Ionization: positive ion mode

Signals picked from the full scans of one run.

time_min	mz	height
4.96	138.984	6.0e1
4.96	140.995	4.7e1
4.96	200.017	4.6e1
4.96	182.966	3.3e1
4.97	903.152	6.2e1
4.98	574.270	7.9e1
5.00	516.303	3.4e1
5.01	469.125	1.3e2
5.01	485.115	1.0e2
5.01	539.230	5.1e1
5.01	471.123	4.4e1
5.02	565.070	3.6e1
5.03	325.105	5.3e1
5.06	537.108	4.3e1
5.06	809.294	4.2e1
5.06	149.024	4.1e1
5.06	617.112	3.5e1
5.07	408.988	5.4e1
5.07	128.953	4.3e1
5.07	612.114	4.3e1
5.07	559.202	8.5e1
5.07	335.059	6.0e1
5.07	186.955	5.1e1
5.07	617.124	3.6e1
5.07	191.141	3.4e1
5.08	207.142	6.8e1
5.08	145.953	5.5e1
5.08	515.068	5.5e1
5.08	539.234	5.0e1
5.09	160.044	3.4e1
5.11	350.112	8.9e1
5.12	140.955	6.7e1
5.14	140.997	5.2e1
5.14	130.967	3.6e1
5.16	651.257	6.1e1
5.16	601.260	3.5e1
5.16	133.975	3.4e1
5.18	182.960	4.3e1
5.20	827.322	3.5e1
5.21	149.024	4.5e1
5.21	186.981	4.1e1
5.22	617.255	6.9e1
5.24	222.099	1.1e2
5.24	522.024	9.4e1
5.24	384.152	7.1e1
5.24	536.021	5.4e1
5.24	503.164	4.3e1
5.24	204.086	4.3e1
5.25	481.189	1.2e2
5.25	335.058	1.1e2
5.25	188.112	6.1e1
5.25	559.142	5.0e1
5.25	639.082	3.4e1
5.26	335.060	1.2e2
5.26	339.070	1.2e2
5.26	537.110	1.1e2
5.26	317.049	5.5e1
5.27	799.301	1.1e2
5.27	145.955	6.8e1
5.27	154.967	6.3e1
5.27	619.244	5.1e1
5.28	191.143	1.0e2
5.28	133.101	5.5e1
5.28	388.154	4.9e1
5.28	843.326	4.3e1
5.28	127.040	3.4e1
5.28	297.080	3.4e1
5.29	463.179	6.5e1
5.30	839.336	5.9e1
5.30	185.115	3.3e1
5.32	149.933	6.8e1
5.32	114.964	3.9e1
5.34	541.186	3.7e1
5.36	128.952	4.5e1
5.37	592.180	7.4e1
5.37	615.149	6.7e1
5.37	443.050	5.2e1
5.39	159.065	3.8e1
5.40	186.955	5.3e1
5.42	101.967	5.0e1
5.42	297.085	3.9e1
5.46	225.147	4.8e1
5.46	178.990	4.7e1
5.48	872.335	4.4e1
5.49	158.962	1.2e2
5.49	147.935	7.4e1
5.49	128.952	3.9e1
5.50	149.026	3.3e1
5.51	149.933	6.9e1
5.51	101.967	4.5e1
5.54	457.209	8.4e1
5.56	186.968	7.9e1
5.56	182.963	4.5e1
5.56	114.959	3.3e1
5.58	140.995	6.3e1
5.59	149.026	5.3e1
5.59	843.338	3.4e1
5.60	137.965	4.7e1
5.61	139.987	4.1e1
5.62	601.266	8.7e1
